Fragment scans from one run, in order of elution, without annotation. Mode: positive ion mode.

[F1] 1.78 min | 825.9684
strong (>30%): 825.972
medium (5-30%): 695.948 245.886 581.941 247.940 250.890 354.950 254.927 583.728 254.963

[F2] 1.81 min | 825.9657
strong (>30%): 825.965
medium (5-30%): 469.913 228.914 449.920 693.958 365.962 250.838 247.931 531.911 695.936

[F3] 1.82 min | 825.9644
strong (>30%): 825.964
medium (5-30%): 245.891 183.950 561.921 693.957 347.934 582.864 471.951 264.886 389.950

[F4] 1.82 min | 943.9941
strong (>30%): 944.001
medium (5-30%): 442.453 722.840 545.776 566.969 677.968 580.050
weak (<5%): 321.930 377.897 439.925

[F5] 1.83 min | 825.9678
strong (>30%): 825.966
medium (5-30%): 581.952 266.885 263.900 355.906 337.890 821.957 447.911 243.892 257.917

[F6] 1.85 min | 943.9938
strong (>30%): 943.991
medium (5-30%): 110.069 657.986 248.991 657.947 922.030 514.991 902.027
weak (<5%): 565.962 480.407

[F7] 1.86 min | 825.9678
strong (>30%): 825.966
medium (5-30%): 581.934 257.926 711.950 582.923 693.968 191.960 565.965 429.967 336.907

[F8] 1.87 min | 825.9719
strong (>30%): 825.970
medium (5-30%): 693.975 693.938 268.873 581.932 469.933 337.904 357.905 293.910 391.028

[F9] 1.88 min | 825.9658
strong (>30%): 825.966
medium (5-30%): 581.943 449.919 411.948 226.892 693.957 245.942 245.885 355.913 490.914

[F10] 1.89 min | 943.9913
strong (>30%): 943.993
medium (5-30%): 901.996 646.654 558.048 424.101 649.978
weak (<5%): 601.906 902.806 789.973 524.970

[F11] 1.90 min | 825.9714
strong (>30%): 825.968
medium (5-30%): 245.896 581.921 693.949 469.925 597.699 695.935 256.961 451.832 471.920

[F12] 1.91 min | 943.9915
strong (>30%): 943.990
medium (5-30%): 940.985 677.987 881.289 320.909 411.360
weak (<5%): 789.992 565.963 888.259 901.959

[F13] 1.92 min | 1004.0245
strong (>30%): 943.994
medium (5-30%): 944.999 947.010 392.789 348.939 946.008 477.846 717.888 658.934 945.727

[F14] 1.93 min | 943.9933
strong (>30%): 944.001
medium (5-30%): 287.945 377.014
weak (<5%): 284.106 504.709 677.953 204.086 708.847 789.981 490.732

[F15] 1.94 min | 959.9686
strong (>30%): 959.963
medium (5-30%): 677.981 431.939 445.849 713.946 546.994 284.109 957.944 490.890 622.907

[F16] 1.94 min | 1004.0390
strong (>30%): 943.993 944.991
medium (5-30%): 277.095 321.923 480.829 582.658 945.995 377.875 712.774 262.116

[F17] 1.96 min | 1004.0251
strong (>30%): 943.998
medium (5-30%): 945.002 621.938 945.989 946.032 922.037
weak (<5%): 309.031 657.951 615.829 944.907

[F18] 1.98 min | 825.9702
strong (>30%): 825.967
medium (5-30%): 693.953 449.922 316.917 469.931 189.958 581.923 336.897 266.894 316.989

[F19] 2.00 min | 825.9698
strong (>30%): 825.967
medium (5-30%): 245.891 693.929 469.916 247.890 299.930 581.943 790.005 599.169 262.895

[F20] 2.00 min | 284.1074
strong (>30%): 185.154 115.067 195.186 110.101 169.154 141.166 107.077 227.200 135.068 175.048

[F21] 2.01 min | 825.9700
strong (>30%): 825.962
medium (5-30%): 693.951 335.887 266.882 263.917 283.106 385.118 581.933 328.243 357.881

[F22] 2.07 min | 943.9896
strong (>30%): 943.985
medium (5-30%): 790.006 312.964
weak (<5%): 902.022 786.067 250.915 785.877 733.930 652.908 863.161

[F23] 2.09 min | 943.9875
strong (>30%): 943.995
medium (5-30%): 433.981 545.943 921.992 433.940 319.934 403.029 809.268
weak (<5%): 526.937 902.959

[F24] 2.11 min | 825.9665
strong (>30%): 825.970
medium (5-30%): 254.917 297.923 293.192 447.911 469.923 265.803 321.906 333.049 714.963

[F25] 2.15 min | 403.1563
strong (>30%): 403.155
medium (5-30%): 331.197 213.014 283.184 227.109 251.076 294.834 244.122 158.965 339.217

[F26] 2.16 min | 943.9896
strong (>30%): 943.998
medium (5-30%): 677.994 442.468 657.966 901.985
weak (<5%): 424.429 480.973 701.535 587.021 770.009

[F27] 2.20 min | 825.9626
strong (>30%): 825.958
medium (5-30%): 581.940 693.963 467.919 365.953 337.928 337.903
weak (<5%): 261.896 647.848 263.994

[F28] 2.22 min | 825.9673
strong (>30%): 825.965
medium (5-30%): 693.947 337.892 694.938
weak (<5%): 243.936 276.904 371.853 693.889 789.985 245.943

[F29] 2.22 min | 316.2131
strong (>30%): 316.213
medium (5-30%): 121.096 105.022 314.251 123.114 102.090

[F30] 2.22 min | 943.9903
strong (>30%): 943.987
medium (5-30%): 424.479 722.138 395.985 452.883 453.956 433.486 321.169
weak (<5%): 791.009 941.144

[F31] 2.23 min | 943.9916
strong (>30%): 943.992
medium (5-30%): 789.983 424.477 308.878 545.907
weak (<5%): 492.020 361.937 468.970 454.938 836.856

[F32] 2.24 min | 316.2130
strong (>30%): 316.211
medium (5-30%): 255.108 102.072 277.221 128.105 123.110 277.193 167.929 229.030 257.099

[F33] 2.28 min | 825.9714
strong (>30%): 825.971
medium (5-30%): 693.945 357.903 469.925 337.900 229.925 175.995 245.888 581.937 261.899

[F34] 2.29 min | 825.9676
strong (>30%): 825.962
medium (5-30%): 469.934 695.938 425.783 487.917 581.972 321.945 449.918 458.000 471.919

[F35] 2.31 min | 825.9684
strong (>30%): 825.965
medium (5-30%): 337.901 263.906 581.951 229.923 245.898 711.925 584.933 657.977 271.932

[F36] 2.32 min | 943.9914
strong (>30%): 943.986
medium (5-30%): 269.065 701.675 168.978 406.795
weak (<5%): 441.147 648.068 922.043 713.754 454.931

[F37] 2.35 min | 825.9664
strong (>30%): 825.965
medium (5-30%): 245.895 263.900 693.951 469.928 561.940 357.912 270.956 581.935 236.955

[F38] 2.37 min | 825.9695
strong (>30%): 825.969
medium (5-30%): 693.936 268.860 696.952 693.906 581.933 337.897 823.020 339.874 563.952

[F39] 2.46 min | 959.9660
strong (>30%): 959.971 958.008
medium (5-30%): 229.918 940.986 294.926 919.016 474.916 940.933 95.010 348.661

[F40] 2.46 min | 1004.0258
strong (>30%): 943.999 945.013
medium (5-30%): 922.018 946.032 450.991 506.167 435.095 945.969 586.422 667.777

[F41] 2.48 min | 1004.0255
strong (>30%): 943.993
medium (5-30%): 944.991 233.133 369.023 578.095 943.910 635.652 80.941 922.978 368.174

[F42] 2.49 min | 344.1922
strong (>30%): 344.194
medium (5-30%): 169.083 322.054 284.915 340.113 317.172

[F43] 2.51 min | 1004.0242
strong (>30%): 943.989 944.991
medium (5-30%): 242.871 945.999 945.899 943.677 944.833 898.411 321.098 559.087

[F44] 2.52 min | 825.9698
strong (>30%): 825.967
medium (5-30%): 469.916 581.946 340.894 693.947 236.101 364.938
weak (<5%): 248.919 583.953 651.094

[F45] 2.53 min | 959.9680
strong (>30%): 959.975 958.003
medium (5-30%): 565.962 447.929 299.129 901.954 957.904 870.007
weak (<5%): 371.787

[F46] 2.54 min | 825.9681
strong (>30%): 825.973
medium (5-30%): 245.894 227.920 357.898 449.907 275.899 266.890 711.951 245.928 358.895

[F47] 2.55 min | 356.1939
strong (>30%): 356.195
medium (5-30%): 233.116 313.201
weak (<5%): 279.049

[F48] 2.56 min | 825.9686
strong (>30%): 825.968
medium (5-30%): 693.957 342.928 247.928 619.074 227.926 559.916
weak (<5%): 450.972 307.905 583.930

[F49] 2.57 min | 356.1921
strong (>30%): 356.196
medium (5-30%): 304.964
weak (<5%): 143.026

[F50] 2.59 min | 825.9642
strong (>30%): 825.964
medium (5-30%): 335.909 245.889 693.934 263.902 581.944 582.942 212.914 247.906 256.947

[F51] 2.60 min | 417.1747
strong (>30%): 417.172
medium (5-30%): 302.146 199.077 255.053 241.130 255.080 344.131 120.072 210.107 256.064

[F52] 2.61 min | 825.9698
strong (>30%): 825.965
medium (5-30%): 469.925 583.928 357.901 92.029 266.877 229.900 412.926 673.942 317.875

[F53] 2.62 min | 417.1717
strong (>30%): 417.170
medium (5-30%): 302.150 303.145 116.068 255.074 120.082 155.070 404.811 351.064 213.065

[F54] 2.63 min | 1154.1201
strong (>30%): 943.991
medium (5-30%): 944.992 943.880 923.997 621.999 428.180 233.122 474.882
weak (<5%): 267.123 251.140

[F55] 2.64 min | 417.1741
strong (>30%): 417.171
medium (5-30%): 302.150 256.032 116.064 263.138 364.263 408.933 274.160 119.092 243.128

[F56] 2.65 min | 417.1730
strong (>30%): 417.171
medium (5-30%): 127.087 302.147 155.077 116.071 415.179 371.188

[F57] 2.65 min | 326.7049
strong (>30%): 244.133 185.164 213.154 310.219
medium (5-30%): 212.109 170.129 268.267 245.133 252.204 310.317

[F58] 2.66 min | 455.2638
strong (>30%): 251.152 413.269 445.933 423.138 187.026 370.218
medium (5-30%): 278.152

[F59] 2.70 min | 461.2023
strong (>30%): 461.201
medium (5-30%): 246.137 423.083 444.239 199.064 403.188 459.294 459.194 459.517

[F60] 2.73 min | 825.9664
strong (>30%): 825.968
medium (5-30%): 252.916 337.900 471.924 693.962 254.922 263.894 339.889 294.194 243.897

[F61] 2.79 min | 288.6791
strong (>30%): 116.069 223.161 110.073 251.146 117.074
medium (5-30%): 247.113 111.073 224.158 178.127 225.152

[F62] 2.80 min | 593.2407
strong (>30%): 593.245
medium (5-30%): 417.177 249.089 205.080 183.058 127.036 456.057 202.049 397.884 310.807

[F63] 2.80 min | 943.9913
strong (>30%): 943.987
medium (5-30%): 548.203 559.101 570.714 268.102 775.294 616.811 301.092 620.999 769.985

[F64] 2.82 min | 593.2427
strong (>30%): 593.240
medium (5-30%): 308.912 317.073 417.160 591.346 301.090 155.057 351.020 512.051
weak (<5%): 536.252

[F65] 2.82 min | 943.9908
strong (>30%): 943.990
medium (5-30%): 565.956 267.114 311.113 786.703 304.953 466.054 678.948 341.044 789.975

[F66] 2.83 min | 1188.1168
strong (>30%): 267.111 943.984
medium (5-30%): 268.114 944.994 943.914 209.030 269.031 376.775 421.026 578.342

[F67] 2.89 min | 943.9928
strong (>30%): 943.993
medium (5-30%): 677.981
weak (<5%): 347.155 902.009 791.000 426.237 145.046 640.832 584.324 809.891

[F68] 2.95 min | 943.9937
strong (>30%): 943.991
medium (5-30%): 545.247
weak (<5%): 689.989 824.599 312.962 677.964 371.861 624.968 543.936 683.117

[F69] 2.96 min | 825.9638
strong (>30%): 825.966
medium (5-30%): 266.885 250.908 247.897 451.911 693.952 280.010 660.045 245.913 581.945

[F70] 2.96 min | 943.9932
strong (>30%): 943.993
medium (5-30%): 450.943 436.822 564.088 624.753 442.224 493.007
weak (<5%): 430.206 631.132 248.913

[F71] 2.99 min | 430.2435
strong (>30%): 430.240 216.121
medium (5-30%): 298.206 344.938 310.983 216.868 230.114 369.191 328.237

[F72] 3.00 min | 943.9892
strong (>30%): 943.985
medium (5-30%): 383.056 368.965 424.475 561.185 885.667
weak (<5%): 322.182 543.942 942.332 363.009

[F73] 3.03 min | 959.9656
strong (>30%): 959.972 957.975
medium (5-30%): 386.970 295.937 350.987 902.001 480.454 238.942 433.941 424.471

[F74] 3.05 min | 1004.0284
strong (>30%): 943.992
medium (5-30%): 944.983 946.030 299.922 943.896 544.720 789.925 1002.528 946.637 275.096

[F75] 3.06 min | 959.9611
strong (>30%): 959.969 957.998
medium (5-30%): 677.981 691.980 487.945 565.957 420.082 902.026 319.052 552.682

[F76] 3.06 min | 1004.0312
strong (>30%): 943.988 944.992
medium (5-30%): 379.288 1001.560 946.008 840.092 274.117 385.211 429.854 572.139

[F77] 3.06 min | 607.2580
strong (>30%): 607.263
medium (5-30%): 195.110 446.762 546.215 340.232 459.263 226.086 198.122 555.324 409.238

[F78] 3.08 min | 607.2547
strong (>30%): 607.254
medium (5-30%): 282.870 392.177 256.901 403.180 555.318 229.151 545.172 432.196 246.915

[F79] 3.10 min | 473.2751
strong (>30%): 473.280
medium (5-30%): 218.138 279.148 167.119 271.160 360.184 255.060 245.124 263.119 217.104

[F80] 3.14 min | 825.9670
strong (>30%): 825.966
medium (5-30%): 337.901 693.946 655.947 297.935 244.882 236.967 248.919 358.884 565.953

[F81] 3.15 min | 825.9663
strong (>30%): 825.955
medium (5-30%): 693.943 263.905 518.068 245.883 583.926 321.916 357.895 232.909 274.920

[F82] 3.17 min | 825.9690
strong (>30%): 825.964
medium (5-30%): 245.887 581.929 263.901 693.936 728.851 272.937 289.945 274.924 581.769

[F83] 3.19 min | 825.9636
strong (>30%): 825.964
medium (5-30%): 469.915 449.906 247.922 263.909 326.904 475.977
weak (<5%): 581.916 264.904 313.860

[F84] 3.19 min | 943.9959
strong (>30%): 943.992
medium (5-30%): 863.599 284.885 871.257 523.966 901.982 365.134 310.792 593.136 621.764

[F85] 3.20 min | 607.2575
strong (>30%): 607.260
medium (5-30%): 604.316 279.167 213.067 233.057 339.232 605.309 361.019 287.894 279.142

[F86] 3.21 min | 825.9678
strong (>30%): 825.967
medium (5-30%): 581.940 568.240 581.832 357.903 360.908 693.948 433.934 351.788 164.931

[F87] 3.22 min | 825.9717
strong (>30%): 386.915 449.916 581.938 353.099 611.132 693.937 175.974 263.900 253.923 429.896

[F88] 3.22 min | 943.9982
strong (>30%): 943.990
medium (5-30%): 677.960 319.878
weak (<5%): 903.029 545.925 454.903 658.901 612.587 652.129 759.609

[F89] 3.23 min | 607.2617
strong (>30%): 607.258
medium (5-30%): 167.941 174.052 325.221 350.845 563.848 251.174 403.127 258.955 307.161

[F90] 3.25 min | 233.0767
strong (>30%): 233.078
medium (5-30%): 231.148 141.966 217.037

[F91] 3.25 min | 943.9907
strong (>30%): 944.000
medium (5-30%): 296.164 908.145 431.092 401.991 292.974 330.832 365.232 641.749 335.046

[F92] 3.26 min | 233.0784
strong (>30%): 233.075
medium (5-30%): 217.090 95.052 179.817

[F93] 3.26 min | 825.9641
strong (>30%): 825.968
medium (5-30%): 245.888 337.906 418.864 693.965 695.951 341.128 789.964 301.920 413.278

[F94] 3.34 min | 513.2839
strong (>30%): 245.113 373.167
medium (5-30%): 199.143 217.134 171.148 393.233 486.252 342.169 341.180 200.146

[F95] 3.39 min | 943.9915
strong (>30%): 943.991
medium (5-30%): 246.235 480.475 599.914 540.901 404.710 353.847 675.143 685.395 285.879

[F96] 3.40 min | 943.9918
strong (>30%): 943.983
medium (5-30%): 397.108 629.742 443.924 566.959 485.033 625.984 370.858 293.145 696.245

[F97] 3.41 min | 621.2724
strong (>30%): 621.275
medium (5-30%): 249.928 558.021 290.928 539.969 245.934 413.978 329.972 331.957 206.969

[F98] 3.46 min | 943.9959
strong (>30%): 943.986
medium (5-30%): 177.039 338.048
weak (<5%): 635.976 596.745 467.010 678.996 512.161 903.022 848.799

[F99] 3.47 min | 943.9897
strong (>30%): 663.859 864.008 712.377 902.029 451.935 735.265 539.222 311.143 429.155 525.803

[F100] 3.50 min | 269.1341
strong (>30%): 269.135
medium (5-30%): 211.127 229.033 80.105

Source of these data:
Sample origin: Staphylococcus aureus
Acquired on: maXis
Study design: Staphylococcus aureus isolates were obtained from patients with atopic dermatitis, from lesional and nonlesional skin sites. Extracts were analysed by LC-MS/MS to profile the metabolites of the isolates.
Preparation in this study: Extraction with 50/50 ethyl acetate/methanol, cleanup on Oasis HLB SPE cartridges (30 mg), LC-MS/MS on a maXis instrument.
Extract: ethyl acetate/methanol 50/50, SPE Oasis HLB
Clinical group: atopic dermatitis
Material: bacterial isolate extract
Project: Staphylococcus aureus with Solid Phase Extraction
